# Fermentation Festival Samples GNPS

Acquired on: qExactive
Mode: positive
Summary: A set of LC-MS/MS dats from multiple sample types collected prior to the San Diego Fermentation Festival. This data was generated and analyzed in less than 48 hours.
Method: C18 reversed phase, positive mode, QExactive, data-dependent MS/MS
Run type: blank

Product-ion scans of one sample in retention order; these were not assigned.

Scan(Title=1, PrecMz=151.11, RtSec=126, msms=[(100.025, 5), (105.070, 14), (107.086, 100), (109.065, 18), (109.101, 33), (110.009, 5), (116.966, 8), (117.966, 24), (123.080, 8), (123.117, 7), (128.019, 35), (133.101, 19), (134.959, 4), (140.983, 7), (143.964, 16), (151.112, 49)])

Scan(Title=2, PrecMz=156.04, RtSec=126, msms=[(113.964, 5), (114.965, 7), (116.966, 6), (139.982, 10), (156.042, 100)])

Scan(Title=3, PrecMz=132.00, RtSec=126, msms=[(104.009, 4), (113.964, 69), (122.019, 100)])

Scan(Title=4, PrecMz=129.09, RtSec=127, msms=[(101.060, 12), (111.081, 100), (111.117, 13), (112.112, 9), (129.091, 36)])

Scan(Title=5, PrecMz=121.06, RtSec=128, msms=[(115.970, 100)])

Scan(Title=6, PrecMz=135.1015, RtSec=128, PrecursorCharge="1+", msms=[(105.071, 5), (107.049, 30), (107.086, 100), (116.966, 7)])

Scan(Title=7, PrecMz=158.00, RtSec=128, msms=[(106.992, 75), (125.003, 100), (158.003, 4)])

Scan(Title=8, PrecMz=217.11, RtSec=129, msms=[(111.044, 25), (129.070, 7), (155.070, 45), (173.081, 43), (175.937, 7), (193.947, 100), (199.097, 5), (206.936, 18)])

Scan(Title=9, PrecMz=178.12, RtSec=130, msms=[(118.065, 1), (119.049, 26), (136.930, 3), (150.026, 2), (154.942, 7), (154.968, 3), (172.953, 15), (173.930, 1), (178.122, 100)])

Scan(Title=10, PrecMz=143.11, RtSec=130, msms=[(101.950, 8), (102.013, 13), (107.086, 7), (114.965, 11), (116.967, 6), (117.966, 9), (118.963, 7), (120.024, 100), (125.096, 7), (143.106, 9)])

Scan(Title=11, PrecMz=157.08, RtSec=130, msms=[(111.080, 6), (111.117, 6), (115.964, 15), (121.101, 4), (126.955, 6), (133.949, 6), (139.112, 16), (157.083, 100)])

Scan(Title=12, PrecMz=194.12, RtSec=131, msms=[(107.050, 5), (116.967, 2), (118.955, 2), (135.044, 35), (136.112, 16), (141.970, 17), (142.978, 11), (147.957, 2), (156.957, 5), (170.973, 40), (172.937, 2), (188.924, 2), (194.117, 100)])

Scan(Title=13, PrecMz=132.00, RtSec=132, msms=[(113.964, 43), (122.019, 100)])

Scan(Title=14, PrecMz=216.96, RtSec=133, msms=[(111.045, 19), (155.070, 38), (173.081, 41), (175.936, 6), (193.947, 100), (206.935, 17), (216.963, 24)])

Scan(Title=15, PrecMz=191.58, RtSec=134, msms=[(114.037, 16), (116.966, 37), (117.966, 8), (139.982, 54), (140.982, 19), (154.969, 4), (160.043, 19), (167.977, 100), (168.978, 37), (173.071, 8)])

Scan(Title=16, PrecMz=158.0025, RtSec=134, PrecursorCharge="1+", msms=[(106.992, 82), (125.003, 100)])

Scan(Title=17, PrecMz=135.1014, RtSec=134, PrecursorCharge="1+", msms=[(105.071, 11), (107.049, 31), (107.086, 100)])

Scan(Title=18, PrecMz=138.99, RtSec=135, msms=[(115.970, 100), (121.029, 11), (121.101, 4)])

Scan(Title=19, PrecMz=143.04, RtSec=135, msms=[(102.013, 16), (116.966, 5), (117.966, 5), (119.961, 5), (120.024, 100), (125.096, 8)])

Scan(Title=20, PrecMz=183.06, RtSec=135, msms=[(105.034, 8), (113.964, 100), (114.037, 8), (116.967, 4), (131.974, 25), (141.959, 36), (141.977, 18), (159.969, 21), (160.043, 5)])

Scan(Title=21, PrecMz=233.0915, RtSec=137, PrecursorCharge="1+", msms=[(102.055, 4), (116.050, 8), (118.065, 36), (130.065, 9), (132.044, 17), (145.076, 53), (146.060, 14), (173.071, 100), (174.079, 22), (176.071, 8), (201.066, 20), (205.097, 100), (216.065, 17), (219.076, 43), (222.904, 5), (233.093, 51)])

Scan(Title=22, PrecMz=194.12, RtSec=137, msms=[(107.049, 6), (108.081, 5), (116.966, 3), (118.954, 3), (135.044, 36), (135.104, 5), (136.112, 35), (141.970, 19), (142.978, 11), (152.963, 2), (156.957, 2), (170.973, 33), (194.117, 100)])

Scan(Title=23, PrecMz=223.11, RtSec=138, msms=[(106.065, 38), (118.065, 15), (146.060, 6), (149.023, 5), (178.086, 100), (206.081, 19)])

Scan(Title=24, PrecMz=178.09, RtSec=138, msms=[(118.065, 100), (119.049, 28), (154.941, 6), (172.952, 11), (178.086, 51)])

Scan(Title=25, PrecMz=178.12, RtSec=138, msms=[(118.065, 100), (119.049, 23), (154.941, 7), (172.952, 8), (178.122, 71)])

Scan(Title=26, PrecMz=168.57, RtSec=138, msms=[(100.022, 18), (107.049, 31), (107.086, 48), (109.065, 5), (109.101, 13), (114.037, 100), (116.966, 36), (117.966, 26), (118.065, 13), (123.117, 6), (139.982, 26), (140.982, 17), (142.981, 4), (144.961, 8), (145.961, 5), (146.061, 5), (151.111, 17), (160.059, 5)])

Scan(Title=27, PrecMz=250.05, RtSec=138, msms=[(106.065, 19), (118.065, 10), (121.011, 37), (130.065, 7), (135.026, 6), (145.075, 8), (146.060, 10), (149.006, 4), (162.037, 15), (173.071, 100), (188.070, 6), (190.032, 6), (191.039, 8), (201.066, 37), (216.065, 18), (219.076, 19), (222.058, 5), (233.092, 47)])

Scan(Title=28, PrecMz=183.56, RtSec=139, msms=[(105.034, 21), (106.065, 13), (107.049, 20), (113.964, 100), (114.037, 79), (116.966, 6), (118.065, 22), (121.011, 18), (131.974, 18), (134.060, 17), (138.055, 5), (139.982, 6), (141.959, 32), (141.978, 17), (145.076, 19), (146.060, 12), (152.071, 5), (155.976, 5), (159.969, 20), (160.042, 64), (161.046, 4), (161.099, 4), (162.038, 4), (173.070, 7), (174.078, 6)])

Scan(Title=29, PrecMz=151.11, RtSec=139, msms=[(105.070, 15), (107.086, 100), (109.065, 19), (109.101, 30), (116.966, 4), (117.966, 19), (123.080, 6), (123.117, 7), (128.019, 38), (133.101, 19), (134.960, 5), (140.983, 8), (143.965, 7), (151.112, 38)])

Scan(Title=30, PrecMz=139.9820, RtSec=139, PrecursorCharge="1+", msms=[(116.966, 100), (139.982, 96)])

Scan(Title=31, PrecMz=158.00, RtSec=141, msms=[(106.992, 81), (125.003, 100), (158.003, 5)])

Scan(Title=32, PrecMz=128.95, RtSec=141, msms=[(101.060, 10), (110.053, 5), (111.044, 5), (111.081, 61), (124.105, 5), (128.951, 100)])

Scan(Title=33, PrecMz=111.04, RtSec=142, msms=[(103.042, 100)])

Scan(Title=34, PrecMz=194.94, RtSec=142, msms=[(107.085, 3), (109.959, 6), (110.099, 3), (136.048, 5), (149.061, 4), (163.075, 3), (171.976, 4), (176.933, 14), (177.163, 4), (194.943, 100)])

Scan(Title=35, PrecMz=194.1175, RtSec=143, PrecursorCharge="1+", msms=[(107.049, 2), (108.081, 8), (116.966, 2), (118.954, 3), (135.044, 38), (135.104, 2), (136.112, 36), (141.970, 21), (142.978, 9), (156.957, 2), (170.973, 41), (194.117, 100)])

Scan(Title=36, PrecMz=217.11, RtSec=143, msms=[(111.044, 29), (129.054, 5), (129.070, 7), (155.070, 58), (173.081, 54), (175.936, 8), (193.947, 100), (206.936, 9), (211.956, 4)])

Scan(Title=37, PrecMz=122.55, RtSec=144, msms=[(100.025, 9), (105.034, 11), (116.966, 100), (117.966, 45)])

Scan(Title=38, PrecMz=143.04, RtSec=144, msms=[(101.950, 7), (102.013, 16), (107.086, 5), (116.966, 6), (117.966, 7), (120.024, 100), (125.096, 11)])

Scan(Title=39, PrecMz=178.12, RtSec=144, msms=[(119.049, 26), (136.931, 3), (150.026, 2), (154.941, 8), (154.969, 2), (172.952, 14), (178.122, 100)])

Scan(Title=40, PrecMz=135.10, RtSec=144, msms=[(105.070, 11), (107.049, 35), (107.086, 100), (119.059, 5)])

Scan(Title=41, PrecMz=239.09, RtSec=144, msms=[(105.034, 10), (192.947, 51), (200.919, 38), (215.965, 28), (218.929, 23), (239.088, 100)])

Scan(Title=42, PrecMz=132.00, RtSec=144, msms=[(104.009, 7), (113.964, 42), (122.019, 100)])

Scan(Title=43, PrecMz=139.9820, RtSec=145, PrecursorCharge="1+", msms=[(116.966, 100), (139.982, 98)])

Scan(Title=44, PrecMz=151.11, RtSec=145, msms=[(105.070, 18), (107.086, 100), (109.065, 21), (109.101, 28), (110.009, 5), (116.966, 7), (117.966, 21), (123.044, 4), (123.080, 8), (123.117, 6), (128.019, 32), (133.101, 23), (134.960, 5), (140.983, 14), (143.965, 6), (151.112, 41)])

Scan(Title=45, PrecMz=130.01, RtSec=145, msms=[(112.084, 6), (113.964, 100), (115.850, 5), (120.023, 41)])

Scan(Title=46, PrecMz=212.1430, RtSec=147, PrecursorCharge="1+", msms=[(120.081, 22), (141.817, 4), (181.101, 24), (201.919, 7), (212.143, 100)])

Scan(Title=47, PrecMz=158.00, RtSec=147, msms=[(106.992, 76), (125.003, 100), (158.003, 5)])

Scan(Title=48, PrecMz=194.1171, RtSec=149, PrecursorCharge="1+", msms=[(107.049, 5), (116.966, 2), (118.955, 2), (135.044, 40), (135.104, 2), (136.112, 16), (141.970, 20), (142.978, 11), (156.958, 3), (170.973, 38), (194.117, 100)])

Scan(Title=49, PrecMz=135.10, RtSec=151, msms=[(105.070, 5), (107.049, 26), (107.086, 100), (110.009, 5), (116.966, 9), (119.061, 4)])

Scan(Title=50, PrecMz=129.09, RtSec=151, msms=[(101.060, 26), (111.080, 100), (111.117, 12), (129.091, 55)])

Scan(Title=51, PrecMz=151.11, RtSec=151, msms=[(100.025, 6), (105.070, 18), (107.086, 100), (109.065, 27), (109.101, 34), (110.009, 8), (116.966, 6), (117.966, 20), (123.081, 17), (123.117, 8), (128.019, 36), (133.101, 20), (140.983, 6), (143.964, 8), (151.111, 49)])
